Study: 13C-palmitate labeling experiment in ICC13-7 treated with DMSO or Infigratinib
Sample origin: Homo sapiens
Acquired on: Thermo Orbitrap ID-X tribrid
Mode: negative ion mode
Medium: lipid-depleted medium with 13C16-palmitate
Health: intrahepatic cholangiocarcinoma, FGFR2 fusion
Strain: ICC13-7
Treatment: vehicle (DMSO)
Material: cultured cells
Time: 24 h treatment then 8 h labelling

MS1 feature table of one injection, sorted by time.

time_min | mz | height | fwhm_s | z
13.78 | 76.970 | 8.5e5 | 23 | -
13.78 | 104.034 | 1.3e5 | 9 | -
13.78 | 323.029 | 1.3e5 | 28 | -
13.78 | 239.034 | 1.2e5 | 14 | -
13.78 | 120.981 | 1.1e5 | 9 | -
13.79 | 101.024 | 1.7e6 | 9 | -
13.79 | 171.006 | 1.3e6 | 23 | -
13.79 | 148.024 | 7.7e5 | 9 | 1
13.79 | 102.028 | 5.8e5 | 9 | -
13.79 | 162.041 | 4.8e5 | 14 | 1
13.79 | 175.043 | 4.1e5 | 28 | -
13.79 | 154.027 | 3.5e5 | 13 | -
13.79 | 103.031 | 2.7e5 | 9 | -
13.79 | 104.004 | 2.4e5 | 67 | -
13.79 | 116.929 | 2.3e5 | 19 | -
13.79 | 144.030 | 2.1e5 | 18 | 1
13.79 | 105.000 | 1.6e5 | 14 | -
13.79 | 130.062 | 1.5e5 | 9 | -
13.86 | 205.053 | 2.3e5 | 19 | -
13.86 | 94.981 | 9.9e4 | 19 | -
13.87 | 145.014 | 1.5e6 | 10 | -
13.87 | 175.043 | 1.3e5 | 19 | -
13.93 | 333.059 | 5.4e5 | 19 | -
13.93 | 182.059 | 3.9e5 | 19 | -
13.93 | 101.024 | 3.1e5 | 9 | 1
13.93 | 180.059 | 1.1e5 | 10 | -
14.02 | 76.970 | 8.4e5 | 20 | -
14.02 | 171.006 | 5.8e5 | 20 | 1
14.02 | 175.043 | 4.6e5 | 15 | -
14.03 | 171.007 | 2.8e5 | 10 | 1
14.03 | 162.041 | 1.5e5 | 11 | 1
14.03 | 175.043 | 1.5e5 | 11 | -
14.10 | 78.959 | 1.3e6 | 20 | -
14.10 | 105.000 | 1.1e6 | 20 | -
14.10 | 76.970 | 8.3e5 | 25 | -
14.10 | 179.056 | 3.9e5 | 9 | -
14.10 | 182.059 | 3.3e5 | 23 | -
14.10 | 116.929 | 2.5e5 | 15 | -
14.10 | 103.004 | 2.4e5 | 9 | 1
14.12 | 154.027 | 1.2e5 | 20 | 1
14.12 | 162.041 | 1.1e5 | 10 | 1
14.12 | 116.928 | 1.0e5 | 16 | -
14.18 | 133.014 | 1.8e5 | 6 | -
14.18 | 115.004 | 1.4e5 | 6 | -
14.18 | 317.058 | 1.4e5 | 15 | -
14.20 | 154.027 | 1.9e5 | 38 | 1
14.27 | 212.075 | 8.3e5 | 29 | -
14.27 | 171.006 | 2.6e5 | 24 | -
14.27 | 71.014 | 1.3e5 | 24 | -
14.29 | 105.000 | 8.4e5 | 28 | -
14.29 | 175.043 | 4.7e5 | 19 | 1
14.29 | 136.024 | 4.5e5 | 10 | 1
14.29 | 116.929 | 2.8e5 | 24 | -
14.29 | 124.007 | 2.2e5 | 13 | 1
14.29 | 162.041 | 2.2e5 | 20 | -
14.29 | 100.986 | 1.6e5 | 19 | -
14.35 | 445.053 | 4.2e5 | 19 | 1
14.35 | 89.024 | 2.6e5 | 38 | 1
14.35 | 247.007 | 1.1e5 | 28 | 1
14.36 | 115.004 | 8.5e5 | 13 | 1
14.36 | 134.018 | 6.8e5 | 10 | 1
14.36 | 136.024 | 4.9e5 | 15 | 1
14.36 | 100.986 | 2.7e5 | 61 | -
14.36 | 134.895 | 2.4e5 | 9 | -
14.36 | 137.028 | 1.1e5 | 15 | 1
14.36 | 105.017 | 1.0e5 | 23 | -
14.42 | 76.970 | 8.6e5 | 33 | -
14.42 | 136.024 | 4.4e5 | 18 | 1
14.42 | 112.052 | 1.4e5 | 24 | -
14.44 | 134.018 | 5.3e5 | 18 | 1
14.44 | 171.006 | 1.6e5 | 14 | -
14.44 | 162.041 | 1.1e5 | 42 | -
14.50 | 96.970 | 1.4e6 | 34 | -
14.50 | 182.059 | 1.3e5 | 19 | -
14.52 | 134.018 | 4.1e5 | 9 | 1
14.52 | 116.928 | 1.4e5 | 14 | -
14.52 | 162.041 | 1.3e5 | 15 | -
14.58 | 565.047 | 1.1e6 | 19 | 1
14.58 | 175.043 | 3.9e5 | 18 | -
14.58 | 282.020 | 3.7e5 | 19 | 2
14.58 | 112.052 | 1.5e5 | 33 | -
14.59 | 133.014 | 1.3e6 | 6 | 1
14.59 | 134.018 | 1.7e5 | 11 | 1
14.66 | 175.043 | 4.4e5 | 14 | -
14.66 | 259.022 | 4.4e5 | 34 | 1
14.66 | 116.928 | 2.6e5 | 14 | -
14.66 | 134.018 | 1.7e5 | 14 | 1
14.67 | 133.014 | 6.9e5 | 16 | 1
14.67 | 175.043 | 1.6e5 | 10 | 1
14.74 | 78.959 | 8.4e5 | 20 | -
14.74 | 104.004 | 1.6e5 | 20 | -
14.82 | 140.012 | 1.3e6 | 10 | -
14.82 | 105.000 | 8.5e5 | 11 | -
14.82 | 133.014 | 6.3e5 | 15 | 1
14.82 | 175.043 | 4.0e5 | 15 | 1
14.82 | 425.080 | 1.8e5 | 23 | 1
14.84 | 140.012 | 6.6e5 | 10 | -
14.84 | 116.929 | 2.2e5 | 15 | -
14.91 | 78.959 | 1.2e6 | 18 | -
14.91 | 96.970 | 8.9e5 | 21 | -
14.91 | 104.004 | 1.7e5 | 15 | -
14.91 | 112.052 | 1.4e5 | 23 | -
14.91 | 105.017 | 1.1e5 | 24 | -
14.92 | 133.014 | 4.1e5 | 10 | 1
14.99 | 94.981 | 1.8e6 | 18 | -
14.99 | 76.970 | 8.0e5 | 36 | -
14.99 | 175.043 | 3.8e5 | 8 | -
14.99 | 90.971 | 1.8e5 | 16 | -
15.01 | 175.043 | 1.2e5 | 11 | -
15.04 | 78.959 | 1.3e6 | 16 | -
15.04 | 105.000 | 7.8e5 | 6 | -
15.04 | 275.088 | 1.1e5 | 16 | 1
15.05 | 133.014 | 3.0e5 | 11 | 1
15.05 | 116.929 | 1.9e5 | 5 | -
15.08 | 175.043 | 4.3e5 | 11 | -
15.08 | 100.986 | 2.4e5 | 16 | 1
15.10 | 140.012 | 8.3e5 | 4 | 1
15.13 | 105.000 | 8.4e5 | 14 | -
15.13 | 96.970 | 8.1e5 | 11 | -
15.13 | 104.004 | 1.8e5 | 19 | -
15.13 | 105.017 | 1.2e5 | 21 | -
15.17 | 212.075 | 7.0e5 | 11 | -
15.17 | 116.929 | 1.9e5 | 8 | -
15.17 | 200.986 | 1.3e5 | 14 | 1
15.22 | 94.981 | 1.8e6 | 19 | 1
15.22 | 175.043 | 4.1e5 | 8 | -
15.23 | 140.012 | 7.8e5 | 5 | -
15.26 | 140.012 | 1.7e6 | 8 | 1
15.26 | 133.014 | 2.4e5 | 8 | 1
15.26 | 123.902 | 2.3e5 | 5 | -
15.26 | 338.066 | 2.3e5 | 13 | 1
15.26 | 116.929 | 1.4e5 | 18 | -
15.26 | 305.569 | 1.3e5 | 19 | -
15.31 | 78.959 | 1.0e6 | 19 | -
15.31 | 76.970 | 7.5e5 | 11 | -
15.31 | 289.068 | 2.5e5 | 11 | 1
15.31 | 112.052 | 1.5e5 | 24 | 1
15.31 | 123.902 | 1.3e5 | 7 | -
15.32 | 133.014 | 1.4e5 | 5 | 1
15.35 | 212.075 | 9.2e5 | 48 | 1
15.37 | 140.012 | 1.1e6 | 11 | 1
15.37 | 175.043 | 3.7e5 | 11 | -
15.37 | 133.014 | 2.3e5 | 15 | 1
15.40 | 307.075 | 9.1e5 | 16 | 2
15.40 | 615.158 | 7.0e5 | 16 | 1
15.40 | 307.070 | 1.8e5 | 13 | 2
15.40 | 633.126 | 1.6e5 | 16 | 1
15.44 | 306.067 | 3.7e5 | 16 | -
15.44 | 304.553 | 1.3e5 | 16 | -
15.49 | 175.043 | 3.1e5 | 11 | -
15.49 | 104.004 | 1.7e5 | 15 | -
15.50 | 140.012 | 4.8e5 | 5 | 1
15.50 | 133.014 | 1.0e5 | 9 | -
15.53 | 140.012 | 6.2e5 | 11 | 1
15.53 | 89.024 | 1.8e5 | 18 | -
15.53 | 112.052 | 1.0e5 | 8 | -
15.55 | 140.012 | 4.1e5 | 8 | 1
15.55 | 133.014 | 1.3e5 | 13 | 1
15.57 | 709.111 | 4.1e5 | 18 | 1
15.57 | 79.957 | 3.8e5 | 15 | -
15.57 | 97.959 | 1.5e5 | 13 | -
15.59 | 140.012 | 6.3e5 | 7 | -
15.59 | 118.942 | 3.0e5 | 10 | -
15.59 | 133.014 | 1.0e5 | 8 | 1
15.59 | 140.967 | 1.0e5 | 10 | -
15.61 | 216.909 | 2.5e5 | 15 | -
15.61 | 104.004 | 1.3e5 | 9 | -
15.63 | 140.012 | 4.2e5 | 5 | -
15.63 | 175.043 | 2.7e5 | 8 | -
15.65 | 94.981 | 1.6e6 | 13 | -
15.67 | 194.927 | 6.9e5 | 10 | -
15.70 | 76.970 | 7.1e5 | 13 | -
15.70 | 118.942 | 2.4e5 | 11 | -
15.70 | 333.028 | 1.2e5 | 40 | 2
15.71 | 194.927 | 3.5e5 | 5 | -
15.71 | 118.942 | 1.2e5 | 11 | -
15.71 | 133.014 | 1.1e5 | 11 | 1
15.74 | 140.012 | 8.7e5 | 8 | -
15.74 | 105.000 | 6.6e5 | 17 | 1
15.74 | 667.064 | 9.8e4 | 19 | -
15.76 | 112.052 | 1.3e5 | 11 | 1
15.79 | 94.981 | 1.7e6 | 11 | -
15.79 | 140.012 | 9.8e5 | 8 | 1
15.79 | 96.970 | 5.5e5 | 16 | 1
15.79 | 175.043 | 3.8e5 | 11 | -
15.79 | 100.986 | 2.1e5 | 8 | -
15.80 | 175.043 | 1.5e5 | 6 | -
15.83 | 100.986 | 2.1e5 | 7 | -
15.83 | 104.004 | 1.3e5 | 5 | -
15.83 | 112.052 | 1.2e5 | 5 | -
15.88 | 94.981 | 1.8e6 | 11 | -
15.88 | 76.970 | 7.1e5 | 16 | -
15.88 | 105.000 | 7.0e5 | 7 | -
15.88 | 354.061 | 1.6e5 | 13 | 1
15.89 | 140.012 | 1.0e6 | 11 | 1
15.92 | 105.000 | 6.5e5 | 8 | -
15.92 | 100.986 | 2.3e5 | 5 | -
15.92 | 98.967 | 1.4e5 | 24 | -
15.94 | 140.012 | 6.0e5 | 11 | 1
15.97 | 94.981 | 1.7e6 | 10 | -
15.97 | 212.075 | 7.1e5 | 10 | -
15.97 | 105.000 | 5.9e5 | 5 | -
15.98 | 140.012 | 9.6e5 | 5 | -
15.98 | 173.009 | 2.3e5 | 5 | -
16.01 | 78.959 | 6.2e5 | 7 | -
16.01 | 90.971 | 2.0e5 | 12 | -
16.02 | 100.986 | 2.9e5 | 5 | -
16.02 | 116.929 | 1.8e5 | 7 | -
16.02 | 177.023 | 1.1e5 | 5 | 1
16.05 | 105.000 | 1.2e5 | 8 | -
16.05 | 130.023 | 1.1e5 | 6 | 1
16.06 | 140.012 | 1.6e6 | 4 | 1
16.06 | 173.009 | 1.2e6 | 4 | 1
16.06 | 175.016 | 9.5e5 | 7 | -
16.06 | 175.043 | 4.3e5 | 24 | 1
16.06 | 144.975 | 1.4e5 | 4 | 1
16.06 | 133.014 | 1.3e5 | 4 | 1
16.06 | 112.052 | 1.2e5 | 24 | -
16.08 | 94.981 | 1.6e6 | 9 | 1
16.10 | 173.009 | 1.4e6 | 8 | 1
16.10 | 140.012 | 1.4e6 | 7 | -
16.10 | 175.016 | 1.1e6 | 4 | 1
16.10 | 133.014 | 1.2e5 | 4 | 1
16.12 | 94.981 | 1.6e6 | 11 | 1
16.12 | 78.959 | 5.7e5 | 9 | -
16.12 | 96.970 | 5.3e5 | 18 | 1
16.12 | 85.030 | 1.5e5 | 9 | -
16.12 | 86.033 | 1.0e5 | 16 | -
16.13 | 140.012 | 1.4e6 | 7 | -
16.13 | 175.016 | 1.1e6 | 5 | 1
16.13 | 105.000 | 5.8e5 | 9 | -
16.13 | 100.986 | 3.8e5 | 13 | -
16.13 | 129.019 | 3.3e5 | 9 | 1
16.13 | 130.023 | 2.3e5 | 7 | -
16.13 | 116.929 | 1.5e5 | 4 | -
16.16 | 212.075 | 6.6e5 | 9 | 1
16.16 | 104.004 | 1.3e5 | 19 | -
16.17 | 173.009 | 1.5e6 | 8 | 1
16.17 | 140.012 | 1.4e6 | 7 | -
16.17 | 175.016 | 1.2e6 | 7 | 1
16.17 | 129.019 | 3.3e5 | 7 | -
16.17 | 176.019 | 2.6e5 | 8 | -
16.17 | 174.013 | 2.5e5 | 4 | 1
16.17 | 130.023 | 2.3e5 | 11 | -
16.19 | 94.981 | 1.7e6 | 9 | 1
16.19 | 90.971 | 2.4e5 | 11 | -
16.21 | 140.012 | 1.3e6 | 4 | -
16.21 | 105.000 | 5.9e5 | 18 | -
16.21 | 116.928 | 1.7e5 | 9 | -
16.23 | 89.024 | 1.8e5 | 9 | -
16.25 | 140.012 | 1.1e6 | 7 | -
16.25 | 144.975 | 1.6e5 | 9 | -
16.27 | 94.981 | 1.7e6 | 11 | 1
16.27 | 140.012 | 8.0e5 | 7 | -
16.27 | 76.970 | 7.0e5 | 20 | -
16.27 | 116.929 | 1.9e5 | 9 | -
16.27 | 133.014 | 9.9e4 | 5 | -
16.28 | 140.012 | 1.1e6 | 5 | -
16.28 | 173.009 | 7.8e5 | 4 | 1
16.28 | 175.016 | 6.3e5 | 7 | -
16.28 | 100.986 | 3.2e5 | 11 | -
16.28 | 129.019 | 2.2e5 | 9 | -
16.32 | 140.012 | 1.1e6 | 7 | 1
16.32 | 175.016 | 7.8e5 | 11 | -
16.32 | 175.043 | 3.9e5 | 13 | 1
16.32 | 144.975 | 1.6e5 | 7 | -
16.32 | 177.023 | 1.5e5 | 9 | -
16.32 | 112.052 | 1.2e5 | 11 | -
16.32 | 133.014 | 1.0e5 | 3 | -
16.32 | 105.000 | 1.0e5 | 6 | -
16.34 | 78.959 | 4.9e5 | 11 | -
16.38 | 76.970 | 6.5e5 | 9 | -
16.38 | 104.004 | 1.2e5 | 16 | -
16.38 | 176.019 | 1.0e5 | 7 | -
16.40 | 140.012 | 1.1e6 | 7 | 1
16.40 | 173.009 | 5.3e5 | 6 | 1
16.40 | 144.975 | 1.6e5 | 7 | -
16.40 | 129.019 | 1.1e5 | 5 | -
16.40 | 105.000 | 1.0e5 | 8 | -
16.42 | 94.981 | 1.7e6 | 11 | -
16.42 | 96.970 | 4.6e5 | 7 | 1
16.43 | 173.009 | 4.6e5 | 5 | -
16.43 | 100.986 | 3.5e5 | 8 | -
16.43 | 116.929 | 1.9e5 | 14 | -
16.46 | 140.012 | 1.0e6 | 7 | -
16.47 | 173.009 | 4.0e5 | 7 | -
16.47 | 100.986 | 3.4e5 | 5 | -
16.47 | 144.975 | 1.7e5 | 9 | -
16.49 | 105.000 | 5.7e5 | 41 | -
16.51 | 140.012 | 1.0e6 | 5 | -
16.51 | 175.043 | 4.4e5 | 18 | -
16.51 | 175.016 | 2.8e5 | 5 | 1
16.51 | 112.052 | 1.2e5 | 18 | -
16.55 | 140.012 | 9.1e5 | 5 | -
16.55 | 100.986 | 3.5e5 | 7 | 1
16.55 | 175.016 | 2.3e5 | 7 | -
16.55 | 144.975 | 1.6e5 | 9 | -
16.57 | 78.959 | 4.7e5 | 25 | -
16.57 | 116.929 | 2.1e5 | 14 | -
16.58 | 140.012 | 8.3e5 | 5 | -
16.58 | 144.975 | 1.5e5 | 5 | -
16.61 | 76.970 | 6.6e5 | 14 | -
16.61 | 96.970 | 5.2e5 | 7 | -
16.61 | 104.004 | 1.2e5 | 9 | -
16.62 | 140.012 | 8.0e5 | 7 | -
16.62 | 173.009 | 2.0e5 | 9 | 1
16.62 | 175.016 | 1.6e5 | 7 | -
16.66 | 173.009 | 1.8e5 | 5 | 1
16.66 | 175.016 | 1.3e5 | 13 | -
16.68 | 94.981 | 1.7e6 | 16 | 1
16.68 | 76.970 | 6.8e5 | 12 | -
16.68 | 104.004 | 1.0e5 | 6 | -
16.70 | 140.012 | 6.6e5 | 8 | -
16.70 | 175.043 | 2.5e5 | 5 | 1
16.72 | 175.043 | 4.4e5 | 7 | 1
16.72 | 96.970 | 4.3e5 | 22 | -
16.72 | 579.027 | 2.2e5 | 14 | 1
16.72 | 144.975 | 1.4e5 | 10 | -
16.74 | 140.012 | 6.4e5 | 5 | -
16.78 | 140.012 | 6.0e5 | 11 | 1
16.78 | 175.043 | 2.8e5 | 5 | -
16.78 | 116.929 | 2.2e5 | 12 | -
16.80 | 94.981 | 1.7e6 | 10 | -
16.80 | 140.012 | 4.9e5 | 7 | 1
16.80 | 104.004 | 1.2e5 | 12 | -
16.82 | 173.009 | 1.2e5 | 17 | -
16.84 | 94.981 | 1.8e6 | 10 | -
16.84 | 140.012 | 5.4e5 | 7 | 1
16.84 | 89.024 | 1.9e5 | 22 | -
16.84 | 112.052 | 1.1e5 | 20 | -
16.86 | 100.986 | 3.4e5 | 10 | -
16.86 | 144.975 | 1.3e5 | 7 | -
16.88 | 426.022 | 1.2e5 | 146 | -
16.90 | 175.043 | 4.6e5 | 20 | 1
16.90 | 116.929 | 1.3e5 | 6 | -
16.92 | 94.981 | 1.8e6 | 10 | -
16.92 | 212.075 | 8.3e5 | 54 | -
16.92 | 78.959 | 3.6e5 | 7 | -
16.92 | 100.986 | 3.4e5 | 12 | -
16.94 | 140.012 | 4.8e5 | 5 | 1
16.94 | 116.929 | 2.3e5 | 10 | -
16.98 | 140.012 | 5.1e5 | 11 | 1
17.01 | 100.986 | 3.4e5 | 15 | -
17.01 | 144.975 | 1.2e5 | 18 | -
17.01 | 134.895 | 1.0e5 | 7 | -
17.02 | 140.012 | 4.1e5 | 5 | -
17.05 | 94.981 | 1.7e6 | 10 | -
17.05 | 76.970 | 7.0e5 | 10 | -
17.06 | 140.012 | 3.7e5 | 12 | -
17.09 | 94.981 | 1.8e6 | 13 | -
17.09 | 212.075 | 7.8e5 | 13 | -
17.11 | 140.012 | 4.6e5 | 11 | -
17.11 | 116.929 | 2.1e5 | 13 | -
17.11 | 112.052 | 1.1e5 | 13 | -
17.14 | 105.000 | 5.1e5 | 17 | -
17.14 | 175.043 | 4.5e5 | 19 | -
17.18 | 94.981 | 1.7e6 | 22 | -
17.18 | 76.970 | 7.1e5 | 14 | -
17.20 | 116.928 | 1.0e5 | 5 | -
17.23 | 94.981 | 1.8e6 | 11 | 1
17.23 | 116.928 | 2.2e5 | 11 | -
17.24 | 140.012 | 4.2e5 | 8 | -
17.24 | 116.928 | 1.0e5 | 8 | -
17.28 | 94.981 | 1.7e6 | 11 | 1
17.28 | 76.970 | 6.8e5 | 11 | -
17.28 | 78.959 | 3.2e5 | 30 | -
17.28 | 104.004 | 1.0e5 | 11 | -
17.32 | 175.043 | 4.6e5 | 16 | -
17.34 | 100.986 | 3.7e5 | 16 | -
17.37 | 116.929 | 2.2e5 | 14 | -
17.38 | 140.012 | 3.7e5 | 8 | -
17.38 | 175.043 | 2.0e5 | 8 | -
17.41 | 100.986 | 3.5e5 | 14 | -
17.41 | 89.024 | 1.9e5 | 67 | -
17.43 | 175.043 | 4.5e5 | 8 | -
17.46 | 94.981 | 1.7e6 | 8 | -
17.46 | 76.970 | 6.9e5 | 11 | -
17.46 | 105.000 | 5.2e5 | 5 | 1
17.46 | 112.052 | 1.2e5 | 22 | -
17.46 | 104.004 | 1.0e5 | 19 | -
17.47 | 140.012 | 2.6e5 | 8 | -
17.47 | 116.928 | 1.0e5 | 11 | -
17.50 | 175.043 | 4.6e5 | 5 | -
17.50 | 140.012 | 3.5e5 | 9 | -
17.55 | 94.981 | 1.7e6 | 8 | -
17.55 | 105.000 | 4.8e5 | 5 | -
17.55 | 140.012 | 3.2e5 | 8 | -
17.55 | 116.929 | 2.4e5 | 14 | -
17.56 | 175.043 | 4.8e5 | 11 | -
17.56 | 140.012 | 2.5e5 | 9 | -
17.59 | 76.970 | 6.8e5 | 14 | -
17.59 | 96.970 | 4.1e5 | 70 | -
17.59 | 140.012 | 3.3e5 | 8 | -
17.61 | 100.986 | 3.7e5 | 8 | -
17.64 | 94.981 | 1.7e6 | 8 | 1
17.64 | 212.075 | 8.6e5 | 25 | -
17.64 | 105.000 | 4.6e5 | 25 | -
17.64 | 112.052 | 1.1e5 | 25 | -
17.66 | 140.012 | 3.2e5 | 5 | -
17.66 | 116.929 | 1.1e5 | 5 | -
